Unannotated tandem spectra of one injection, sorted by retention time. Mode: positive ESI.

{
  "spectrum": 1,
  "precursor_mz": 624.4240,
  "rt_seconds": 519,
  "m_z": [89.0665,133.0948,265.2703,309.2993,310.3030,311.3070,478.0205,479.2776,540.0424,558.0530,622.0706,624.4183],
  "rel_int": [2,4,2,72,18,2,3,2,9,3,100,97]
}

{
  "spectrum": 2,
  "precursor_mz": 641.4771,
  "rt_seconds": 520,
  "m_z": [89.0658,133.0947,177.1243,265.2695,309.2991,310.3030,311.3052,393.2328],
  "rel_int": [5,8,3,2,100,22,3,2]
}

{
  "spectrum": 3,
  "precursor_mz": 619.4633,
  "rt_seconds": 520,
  "m_z": [89.0667,111.0515,133.0949,177.1240,265.2708,309.2994,310.3031,311.3069,478.0213,540.0433,558.0536],
  "rel_int": [4,2,7,3,2,100,19,3,4,9,3]
}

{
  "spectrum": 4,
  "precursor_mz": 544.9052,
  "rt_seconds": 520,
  "m_z": [85.1084,89.0669,133.0939,175.1086,283.2818,284.2846,307.2835,309.3005,310.3063,323.2091,415.2036],
  "rel_int": [2,6,9,2,100,19,6,18,5,3,2]
}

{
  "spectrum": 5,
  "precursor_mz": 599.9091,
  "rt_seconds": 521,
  "m_z": [89.0638,133.0912,177.1189,265.2637,309.2906,310.2947,311.2979],
  "rel_int": [4,6,2,3,100,21,3]
}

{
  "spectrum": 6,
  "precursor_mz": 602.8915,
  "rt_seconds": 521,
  "m_z": [89.0646,133.0916,265.2639,309.2907,310.2941,311.3009,393.2237,435.2382,479.2653,602.8892],
  "rel_int": [2,5,3,100,23,3,2,3,3,93]
}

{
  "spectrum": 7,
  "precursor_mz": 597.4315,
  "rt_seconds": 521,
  "m_z": [89.0640,133.0912,177.1190,265.2623,309.2908,310.2946,311.2973],
  "rel_int": [5,7,3,3,100,20,3]
}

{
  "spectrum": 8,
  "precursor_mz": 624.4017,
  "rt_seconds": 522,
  "m_z": [133.0907,309.2910,310.2942,476.0128,478.0075,540.0269,558.0396,622.0529,624.4016],
  "rel_int": [3,32,9,2,4,10,3,100,8]
}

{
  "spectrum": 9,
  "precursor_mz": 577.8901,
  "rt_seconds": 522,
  "m_z": [89.0631,99.0479,133.0897,135.1213,155.0746,177.1178,265.2597,309.2882,310.2912,311.2948],
  "rel_int": [4,2,6,3,2,2,3,100,22,2]
}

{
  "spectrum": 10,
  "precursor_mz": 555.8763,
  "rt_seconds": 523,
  "m_z": [89.0631,99.0478,133.0903,135.1210,155.0749,265.2595,309.2878,310.2915,311.2938],
  "rel_int": [4,2,7,2,2,3,100,20,2]
}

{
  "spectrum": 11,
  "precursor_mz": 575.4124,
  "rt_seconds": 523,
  "m_z": [89.0632,133.0896,177.1178,265.2611,309.2879,310.2914],
  "rel_int": [4,7,3,3,100,20]
}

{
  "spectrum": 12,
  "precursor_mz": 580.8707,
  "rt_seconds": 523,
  "m_z": [89.0634,133.0898,177.1178,265.2602,309.2878,310.2924,311.2951,580.8708],
  "rel_int": [4,7,2,2,100,22,3,47]
}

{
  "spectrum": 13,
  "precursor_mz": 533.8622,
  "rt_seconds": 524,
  "m_z": [89.0631,95.0885,99.0470,109.1053,121.1049,133.0903,135.1204,265.2592,309.2878,310.2916,311.2952],
  "rel_int": [4,2,2,2,2,7,3,2,100,21,2]
}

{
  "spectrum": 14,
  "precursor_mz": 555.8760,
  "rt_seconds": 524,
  "m_z": [89.0635,133.0903,135.1203,177.1172,265.2598,309.2879,310.2917,311.2946],
  "rel_int": [3,6,2,3,3,100,19,2]
}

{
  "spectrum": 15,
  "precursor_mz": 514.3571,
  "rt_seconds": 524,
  "m_z": [89.0635,99.0475,121.1041,133.0900,155.0745,265.2577,309.2875,310.2911,311.2952],
  "rel_int": [5,3,2,6,2,2,100,22,3]
}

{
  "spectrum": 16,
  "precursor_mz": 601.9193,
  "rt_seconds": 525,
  "m_z": [89.0631,133.0898,177.1173,309.2876,310.2918,311.2942],
  "rel_int": [5,8,5,100,24,4]
}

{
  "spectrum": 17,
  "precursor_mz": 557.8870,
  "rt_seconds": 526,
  "m_z": [89.0623,121.1045,133.0891,177.1157,265.2567,309.2853,310.2887,311.2924],
  "rel_int": [5,2,8,4,2,100,22,3]
}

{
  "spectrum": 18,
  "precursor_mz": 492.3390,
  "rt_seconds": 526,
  "m_z": [87.0463,89.0616,95.0894,99.0471,109.1030,121.1031,133.0900,135.1196,155.0729,265.2566,309.2848,310.2884,311.2936,489.3004,489.8036],
  "rel_int": [2,5,2,4,2,3,5,3,2,3,100,21,3,3,2]
}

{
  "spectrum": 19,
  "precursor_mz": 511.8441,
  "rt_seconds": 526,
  "m_z": [89.0628,95.0871,99.0476,109.1043,121.1028,133.0894,135.1205,265.2582,309.2851,310.2892],
  "rel_int": [6,2,2,2,3,6,3,3,100,19]
}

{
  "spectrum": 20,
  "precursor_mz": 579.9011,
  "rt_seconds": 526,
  "m_z": [89.0623,133.0892,166.0959,177.1138,265.2582,309.2853,310.2875,311.2934,353.3145],
  "rel_int": [5,7,2,3,2,100,19,3,2]
}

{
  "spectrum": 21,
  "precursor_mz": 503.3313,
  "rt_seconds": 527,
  "m_z": [81.0727,89.0634,95.0881,97.1033,99.0462,111.0468,121.1013,133.0891,135.1177,265.2581,309.2842,310.2879],
  "rel_int": [3,4,3,2,2,2,3,5,3,2,100,26]
}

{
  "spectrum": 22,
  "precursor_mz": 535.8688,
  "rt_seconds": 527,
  "m_z": [89.0616,95.0873,109.1027,121.1028,133.0874,135.1188,177.1140,265.2551,309.2824,310.2859,311.2897,349.1877,393.2149],
  "rel_int": [5,2,2,2,7,2,3,3,100,22,3,2,2]
}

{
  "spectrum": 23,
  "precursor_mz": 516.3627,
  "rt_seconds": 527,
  "m_z": [89.0622,133.0876,177.1135,309.2827,310.2858,311.2881,514.3184],
  "rel_int": [5,7,2,100,24,4,3]
}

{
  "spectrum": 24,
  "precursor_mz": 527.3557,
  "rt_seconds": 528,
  "m_z": [89.0616,95.0866,121.1027,133.0876,135.1180,177.1144,309.2824,310.2862,311.2899,393.2157],
  "rel_int": [6,2,3,7,3,3,100,24,3,2]
}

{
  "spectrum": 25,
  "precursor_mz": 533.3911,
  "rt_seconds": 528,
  "m_z": [89.0619,95.0884,121.1027,133.0870,135.1185,177.1144,265.2563,309.2826,310.2861,393.2155],
  "rel_int": [5,3,2,8,3,4,4,100,18,2]
}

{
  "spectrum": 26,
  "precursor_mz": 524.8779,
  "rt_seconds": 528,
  "m_z": [89.0622,95.0877,109.1029,133.0873,135.1180,177.1141,265.2585,309.2824,310.2866,311.2889],
  "rel_int": [5,3,2,9,3,3,2,100,24,3]
}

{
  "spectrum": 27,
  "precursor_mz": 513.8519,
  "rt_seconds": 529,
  "m_z": [89.0604,95.0863,121.1021,133.0866,135.1178,149.1326,177.1119,265.2544,309.2804,310.2837,311.2860,349.1844,393.2101],
  "rel_int": [5,3,3,6,3,3,3,3,100,24,2,2,2]
}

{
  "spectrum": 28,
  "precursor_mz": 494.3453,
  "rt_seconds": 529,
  "m_z": [83.0873,89.0614,95.0871,109.1024,121.1018,133.0864,135.1179,177.1124,265.2544,309.2803,310.2841,311.2867,491.3064,491.8052],
  "rel_int": [2,7,2,2,2,7,3,2,2,100,25,3,3,2]
}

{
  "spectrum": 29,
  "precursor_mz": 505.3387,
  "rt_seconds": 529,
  "m_z": [81.0714,89.0613,95.0868,109.1016,121.1016,133.0868,135.1168,177.1131,309.2805,310.2833,311.2861,349.1830,393.2093,437.2378],
  "rel_int": [2,5,4,3,4,7,3,3,100,22,5,2,4,2]
}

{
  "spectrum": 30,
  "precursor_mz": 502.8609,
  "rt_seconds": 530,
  "m_z": [89.0613,95.0877,97.1017,121.1015,133.0858,135.1169,148.0410,177.1148,207.0180,251.0432,265.2537,309.2805,310.2837,393.2120],
  "rel_int": [5,3,3,4,6,3,3,4,3,2,3,100,18,3]
}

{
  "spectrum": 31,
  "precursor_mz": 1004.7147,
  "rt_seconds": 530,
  "m_z": [89.0613,133.0868,177.1129,199.1331,309.2801,310.2836,311.2870,353.3069,987.6874,1004.7155],
  "rel_int": [4,13,7,2,100,21,3,5,2,16]
}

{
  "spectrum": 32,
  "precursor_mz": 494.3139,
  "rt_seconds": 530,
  "m_z": [89.0604,95.0852,107.0859,109.1012,133.0863,135.1165,149.1296,174.0720,177.1111,218.0979,240.1097,247.2458,265.2517,309.2778,310.2808,311.2885,349.1863,393.2103,437.2354,481.2609,491.3040,491.8065,494.3128],
  "rel_int": [4,4,2,6,5,4,2,3,2,2,2,3,4,92,25,3,3,4,2,2,4,5,100]
}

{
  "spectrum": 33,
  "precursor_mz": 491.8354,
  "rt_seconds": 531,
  "m_z": [89.0600,95.0859,109.1032,121.1010,133.0869,135.1148,177.1102,265.2551,309.1955,309.2777,310.2817,393.2142],
  "rel_int": [2,3,3,3,8,3,3,3,2,100,18,2]
}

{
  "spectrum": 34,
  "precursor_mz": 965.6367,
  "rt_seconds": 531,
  "m_z": [89.0611,133.0857,134.0888,177.1121,199.1325,200.1342,309.2785,310.2821,311.2832,353.3035,354.3095,944.6544,961.6074,961.6817,962.6108,962.6884,963.6146,965.6375],
  "rel_int": [2,7,1,3,9,1,38,21,3,1,1,1,8,4,10,3,3,100]
}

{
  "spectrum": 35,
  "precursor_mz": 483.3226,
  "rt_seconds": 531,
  "m_z": [83.0875,89.0595,95.0855,107.0714,121.1002,133.0872,135.1146,177.1136,309.2794,310.2813],
  "rel_int": [5,5,7,5,12,12,7,5,100,41]
}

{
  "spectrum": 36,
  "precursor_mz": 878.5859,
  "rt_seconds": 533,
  "m_z": [199.1314,309.2772,310.2812,311.2842,878.5860],
  "rel_int": [1,7,6,3,100]
}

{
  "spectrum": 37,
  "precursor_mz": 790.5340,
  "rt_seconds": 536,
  "m_z": [184.0724,309.2777,310.2815,311.2853,790.5344],
  "rel_int": [3,4,4,3,100]
}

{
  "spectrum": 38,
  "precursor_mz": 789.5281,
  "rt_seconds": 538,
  "m_z": [89.0607,133.0858,177.1104,184.0724,185.0769,199.1314,309.2767,310.2798,311.2832,605.5472,751.6183,785.4954,786.5021,787.5032,789.5305],
  "rel_int": [1,4,1,38,2,13,23,9,3,3,2,22,62,21,100]
}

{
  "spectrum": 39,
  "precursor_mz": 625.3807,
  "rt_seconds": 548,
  "m_z": [311.2930,393.9673,413.9744,455.9833,475.9908,477.9860,540.0017,541.0051,558.0153,622.0250,623.0284,625.3799],
  "rel_int": [6,2,2,2,3,5,11,2,4,100,26,12]
}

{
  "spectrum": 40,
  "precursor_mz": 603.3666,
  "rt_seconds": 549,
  "m_z": [111.0446,133.0844,155.0653,309.2784,311.2216,311.2923,312.2962,391.1941,423.3399,435.2166,437.2293,600.4980,601.3610,603.3666],
  "rel_int": [1,2,1,8,1,52,12,1,1,2,1,2,2,100]
}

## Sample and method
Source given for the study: food metagenome
Instrument: maXis
Material: beverage
Extract: ethanol-water (9:1)
Setting: liquid
Method: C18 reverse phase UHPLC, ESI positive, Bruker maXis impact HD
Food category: beverage_nonalcoholic
Project: GFOP - Food - Beverage - Data set 1
